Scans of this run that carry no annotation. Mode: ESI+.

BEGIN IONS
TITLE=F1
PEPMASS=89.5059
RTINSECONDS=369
77.997 10
86.004 9
87.003 100
END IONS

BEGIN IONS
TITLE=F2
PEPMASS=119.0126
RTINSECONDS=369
76.932 56
98.953 100
108.019 83
111.966 44
114.957 69
END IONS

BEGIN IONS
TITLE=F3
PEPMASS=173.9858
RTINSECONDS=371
90.947 19
91.905 15
122.019 35
124.957 16
125.965 16
131.930 74
132.004 16
132.960 31
133.917 20
133.936 18
139.107 16
142.951 24
149.942 60
150.013 49
150.979 41
151.940 14
153.957 20
155.106 19
155.971 39
156.978 20
157.122 17
157.974 17
160.969 24
162.004 17
163.978 14
167.039 15
167.954 17
173.986 100
END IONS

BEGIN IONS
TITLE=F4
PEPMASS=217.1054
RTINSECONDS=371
94.028 7
132.954 4
133.930 16
134.931 6
150.969 9
151.936 10
152.970 6
159.979 5
161.097 8
170.957 9
173.220 5
173.995 6
174.953 10
175.964 5
177.015 8
191.998 6
192.995 6
193.951 7
195.019 5
196.957 6
199.127 6
207.104 8
217.107 100
END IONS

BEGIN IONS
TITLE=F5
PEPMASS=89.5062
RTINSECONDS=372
77.997 6
87.003 100
END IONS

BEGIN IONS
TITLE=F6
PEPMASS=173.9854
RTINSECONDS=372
90.949 13
92.949 11
108.912 11
111.982 30
112.956 14
126.962 17
127.970 16
129.991 10
131.931 75
131.953 9
132.000 16
133.901 9
133.929 9
142.957 12
143.969 8
148.979 13
149.941 67
150.014 100
150.902 6
150.969 41
151.940 59
152.938 13
154.966 15
155.973 15
156.105 18
157.122 10
167.955 15
173.988 72
END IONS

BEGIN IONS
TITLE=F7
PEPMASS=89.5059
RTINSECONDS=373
77.998 14
86.005 11
87.003 100
END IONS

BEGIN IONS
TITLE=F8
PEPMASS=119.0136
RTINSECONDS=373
76.930 40
80.938 51
90.931 24
98.950 23
103.953 24
107.882 21
113.963 78
116.023 100
116.089 15
END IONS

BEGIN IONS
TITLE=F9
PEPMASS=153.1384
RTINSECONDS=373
84.957 9
90.945 6
97.994 17
107.956 9
111.968 6
113.938 8
113.962 20
115.946 10
126.977 6
130.014 10
130.978 7
131.974 25
133.929 6
133.967 9
153.139 100
END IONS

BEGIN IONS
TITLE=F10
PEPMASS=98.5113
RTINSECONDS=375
77.997 6
87.003 72
90.945 5
95.011 10
96.008 100
97.010 7
END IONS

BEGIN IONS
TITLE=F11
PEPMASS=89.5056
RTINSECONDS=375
77.997 14
86.004 7
87.003 100
END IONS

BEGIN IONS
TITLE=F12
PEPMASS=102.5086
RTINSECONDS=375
79.016 30
88.021 100
97.029 62
100.028 11
END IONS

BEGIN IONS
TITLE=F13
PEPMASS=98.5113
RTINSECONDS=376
77.997 11
86.007 6
87.003 100
95.012 7
96.008 63
END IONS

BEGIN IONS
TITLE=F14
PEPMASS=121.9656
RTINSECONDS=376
82.939 3
88.953 2
90.947 2
97.953 2
99.947 1
103.956 3
104.960 1
105.067 2
106.961 1
110.010 2
111.966 1
113.962 14
120.012 3
121.966 100
END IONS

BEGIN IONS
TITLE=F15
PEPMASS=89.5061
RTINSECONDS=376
77.997 9
86.005 15
87.003 100
END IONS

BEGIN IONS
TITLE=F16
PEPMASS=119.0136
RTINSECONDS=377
76.932 26
97.013 43
98.938 23
100.070 27
108.015 100
113.976 34
116.024 37
END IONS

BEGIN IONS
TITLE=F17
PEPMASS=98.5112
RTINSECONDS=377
77.997 19
86.005 9
87.003 100
90.939 5
96.009 68
END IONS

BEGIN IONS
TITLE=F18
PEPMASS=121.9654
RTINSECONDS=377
90.946 4
99.942 6
101.012 3
103.952 3
107.023 2
111.965 3
113.963 11
120.014 3
121.965 100
END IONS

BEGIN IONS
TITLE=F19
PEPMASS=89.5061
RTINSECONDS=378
77.997 6
86.005 10
87.003 100
88.006 6
END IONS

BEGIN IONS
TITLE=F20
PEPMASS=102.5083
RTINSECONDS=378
79.017 63
88.022 100
90.947 22
97.025 37
99.007 28
END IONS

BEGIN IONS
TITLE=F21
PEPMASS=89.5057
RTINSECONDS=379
86.006 9
87.003 100
END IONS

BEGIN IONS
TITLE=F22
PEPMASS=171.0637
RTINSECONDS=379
83.047 12
88.904 7
109.066 7
114.980 7
121.011 9
126.969 5
130.008 35
130.084 7
131.900 9
131.931 29
132.000 6
132.959 10
144.096 11
147.944 7
148.019 19
148.930 6
149.000 7
149.940 20
150.009 47
151.952 9
153.089 13
171.066 100
END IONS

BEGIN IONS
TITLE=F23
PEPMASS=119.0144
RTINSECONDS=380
80.937 26
108.018 100
113.017 25
116.027 31
119.013 27
END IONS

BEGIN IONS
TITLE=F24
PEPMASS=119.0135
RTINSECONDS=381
76.933 42
84.937 36
99.948 48
100.939 40
105.968 38
108.008 86
112.973 46
113.966 100
117.012 44
117.041 60
END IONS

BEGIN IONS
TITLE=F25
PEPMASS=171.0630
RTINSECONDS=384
78.997 11
93.020 15
108.961 10
122.020 10
125.102 16
128.072 10
129.935 7
129.983 8
130.006 20
130.086 11
131.010 11
131.928 26
132.927 12
132.954 6
134.065 8
139.014 15
147.948 6
148.019 55
148.980 13
149.004 12
149.909 12
149.949 26
150.015 27
151.934 10
153.978 8
154.952 8
162.985 11
171.066 100
END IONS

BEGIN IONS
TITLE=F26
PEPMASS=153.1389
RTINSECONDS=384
90.948 4
97.970 4
99.950 6
107.958 6
108.959 2
109.986 5
110.963 7
113.965 14
117.087 6
119.087 5
127.972 7
131.974 12
133.919 4
135.105 14
147.028 4
153.139 100
END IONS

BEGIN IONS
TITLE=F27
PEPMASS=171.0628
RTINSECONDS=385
83.928 9
84.958 15
97.968 9
104.005 17
106.960 9
108.917 10
109.959 10
116.983 9
121.008 16
126.036 12
129.976 19
130.004 23
130.090 22
130.988 11
147.973 8
148.013 22
148.980 28
149.943 25
150.019 12
153.101 13
153.952 7
155.111 16
159.971 11
166.977 18
171.065 100
END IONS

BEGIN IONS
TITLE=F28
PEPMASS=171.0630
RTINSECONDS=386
87.002 10
90.944 10
91.944 10
110.885 15
110.954 10
129.935 7
130.007 19
131.928 21
145.965 10
148.019 44
148.947 7
148.977 65
150.011 36
152.967 14
167.951 10
167.971 9
167.998 9
171.064 100
END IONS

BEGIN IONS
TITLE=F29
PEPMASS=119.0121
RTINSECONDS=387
83.083 23
96.010 50
105.002 35
108.015 100
109.007 30
117.010 34
END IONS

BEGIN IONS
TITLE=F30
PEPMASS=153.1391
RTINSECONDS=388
107.961 13
108.052 8
109.956 8
109.987 7
113.963 17
115.945 8
125.966 6
128.963 5
129.038 7
131.973 18
136.076 6
141.956 5
147.978 7
153.139 100
END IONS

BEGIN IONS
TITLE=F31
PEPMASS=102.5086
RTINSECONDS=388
79.016 47
88.023 99
91.000 13
97.027 100
99.095 14
100.005 18
100.037 23
END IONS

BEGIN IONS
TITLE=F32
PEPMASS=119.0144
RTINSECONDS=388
76.933 56
80.929 23
83.083 37
84.038 50
90.902 50
98.950 100
100.073 73
108.007 65
108.041 62
113.964 79
114.958 44
115.970 77
END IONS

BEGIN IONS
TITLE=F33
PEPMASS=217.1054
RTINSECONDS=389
113.965 7
118.966 14
124.967 9
131.003 9
132.961 24
133.928 23
140.116 7
141.965 11
143.090 12
146.999 9
150.001 9
151.939 18
152.940 5
156.972 9
157.069 9
167.023 8
169.950 13
173.109 8
173.983 8
174.965 6
174.984 9
191.998 9
192.965 12
193.009 9
194.043 8
202.110 13
213.989 12
217.106 100
END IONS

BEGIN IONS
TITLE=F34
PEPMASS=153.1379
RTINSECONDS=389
107.958 11
109.955 14
111.965 6
113.960 7
115.942 8
124.999 6
125.967 3
129.981 7
130.962 7
131.973 10
133.949 6
135.099 4
141.961 5
143.969 3
147.027 4
148.978 8
150.055 9
153.138 100
END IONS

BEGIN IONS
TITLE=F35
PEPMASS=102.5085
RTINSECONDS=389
79.017 62
84.958 6
88.021 100
90.000 9
90.995 5
97.026 41
99.008 13
100.007 19
END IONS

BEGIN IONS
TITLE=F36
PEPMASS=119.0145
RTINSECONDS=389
78.928 35
94.944 35
96.009 48
97.009 42
98.944 40
104.938 29
108.009 56
108.944 35
113.962 100
116.022 31
116.971 48
117.007 19
119.013 63
END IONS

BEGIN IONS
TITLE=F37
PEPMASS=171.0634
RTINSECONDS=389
88.952 4
109.955 9
129.984 13
130.011 40
130.086 4
131.930 17
131.998 16
144.948 10
148.018 49
148.978 28
149.944 22
150.016 7
150.166 3
153.979 7
154.933 7
155.974 14
158.918 9
159.018 5
160.042 7
162.967 7
165.956 14
167.012 9
167.079 9
171.065 100
END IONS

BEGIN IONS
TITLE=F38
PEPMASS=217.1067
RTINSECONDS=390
113.965 8
118.945 17
121.100 10
128.108 8
133.929 18
134.853 8
134.958 8
135.958 8
148.981 11
154.056 15
173.990 24
174.971 11
176.019 7
181.097 13
192.977 8
193.971 19
194.059 10
194.982 10
195.020 7
195.964 7
199.157 15
201.023 8
210.974 6
214.019 11
214.096 14
217.106 100
END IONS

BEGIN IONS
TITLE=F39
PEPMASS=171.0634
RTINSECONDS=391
87.041 10
109.988 6
129.988 9
130.009 6
131.929 9
132.977 4
137.949 12
147.988 5
148.020 42
148.976 15
149.011 9
149.939 6
153.095 17
154.971 9
155.107 10
158.960 7
171.063 100
END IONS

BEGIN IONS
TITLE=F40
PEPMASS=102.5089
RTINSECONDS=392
79.017 71
88.022 100
88.968 11
96.877 5
97.028 60
97.859 7
100.028 35
END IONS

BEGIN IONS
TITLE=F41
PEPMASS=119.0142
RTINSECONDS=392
76.039 54
94.943 89
98.953 92
100.074 73
102.013 100
108.013 76
109.003 76
113.948 78
117.014 57
END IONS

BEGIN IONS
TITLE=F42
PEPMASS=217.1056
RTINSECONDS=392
113.964 5
117.070 6
131.972 7
133.927 15
138.897 5
147.083 11
151.156 7
155.972 6
156.979 10
157.120 7
164.985 6
174.940 5
182.945 8
191.998 5
192.985 11
193.040 10
194.950 6
202.938 6
206.997 5
209.073 11
210.979 8
215.260 5
217.107 100
END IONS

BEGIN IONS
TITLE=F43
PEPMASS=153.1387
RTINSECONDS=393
83.061 8
84.956 6
93.066 6
107.113 10
107.959 9
109.988 10
117.090 7
125.963 9
127.983 10
131.964 8
148.026 8
150.055 11
153.137 100
END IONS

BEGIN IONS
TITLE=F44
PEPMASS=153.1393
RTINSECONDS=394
84.927 7
105.960 8
107.081 6
108.960 10
109.961 12
111.969 5
113.963 28
130.932 7
131.975 10
133.925 5
135.096 11
142.022 7
150.982 5
151.036 9
153.139 100
END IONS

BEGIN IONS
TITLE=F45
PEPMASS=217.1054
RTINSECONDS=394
95.085 4
110.912 4
125.019 6
132.931 4
133.929 21
151.938 3
156.109 5
161.089 5
173.993 6
174.954 13
174.982 10
183.007 8
190.875 4
192.979 4
193.974 7
199.092 5
204.098 7
211.981 5
215.191 4
217.107 100
END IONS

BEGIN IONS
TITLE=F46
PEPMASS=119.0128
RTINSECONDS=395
80.939 100
83.083 54
90.900 59
99.010 70
99.948 51
101.093 65
108.016 92
108.911 49
113.939 65
117.017 70
END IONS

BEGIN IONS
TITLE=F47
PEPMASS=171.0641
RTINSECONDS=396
75.025 11
102.948 21
107.962 22
112.073 10
130.008 22
131.927 25
131.987 10
141.959 14
148.016 52
149.014 15
150.006 18
152.972 8
159.963 9
171.064 100
END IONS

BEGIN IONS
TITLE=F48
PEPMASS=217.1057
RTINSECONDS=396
85.954 11
87.046 12
131.974 10
132.959 17
133.924 9
133.971 7
140.988 9
143.104 8
149.981 6
156.982 8
161.022 12
168.996 10
174.951 15
174.985 6
175.950 7
175.991 8
184.979 10
192.998 6
193.968 5
207.135 11
209.192 11
217.109 100
END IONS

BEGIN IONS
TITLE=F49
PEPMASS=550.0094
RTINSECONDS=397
115.957 10
133.968 12
247.936 7
248.916 6
262.960 5
266.913 7
318.913 6
339.979 4
376.066 4
380.119 6
387.323 4
455.482 6
456.468 5
460.480 4
470.995 5
486.819 4
499.905 11
511.115 6
526.016 9
526.992 100
527.498 20
527.998 9
532.003 4
538.466 5
538.501 12
538.998 7
541.256 6
END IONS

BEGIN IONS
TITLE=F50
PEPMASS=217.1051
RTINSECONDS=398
90.981 11
116.962 5
132.955 11
133.923 16
142.953 7
146.999 10
150.975 6
151.937 20
161.101 8
174.956 17
174.995 10
176.991 5
192.973 6
194.919 5
194.962 6
205.087 8
217.105 100
END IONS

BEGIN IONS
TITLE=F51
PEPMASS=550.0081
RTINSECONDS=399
115.959 32
133.969 12
145.016 6
182.955 6
222.896 6
228.911 8
245.011 5
276.945 5
315.914 5
336.833 6
344.901 6
355.072 5
392.863 5
426.084 6
432.801 6
450.198 6
460.788 5
460.967 5
475.141 5
476.269 6
505.271 5
523.949 5
526.997 100
527.490 24
527.588 8
528.016 12
538.500 22
545.943 8
END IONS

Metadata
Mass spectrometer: maXis
Run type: blank
Title: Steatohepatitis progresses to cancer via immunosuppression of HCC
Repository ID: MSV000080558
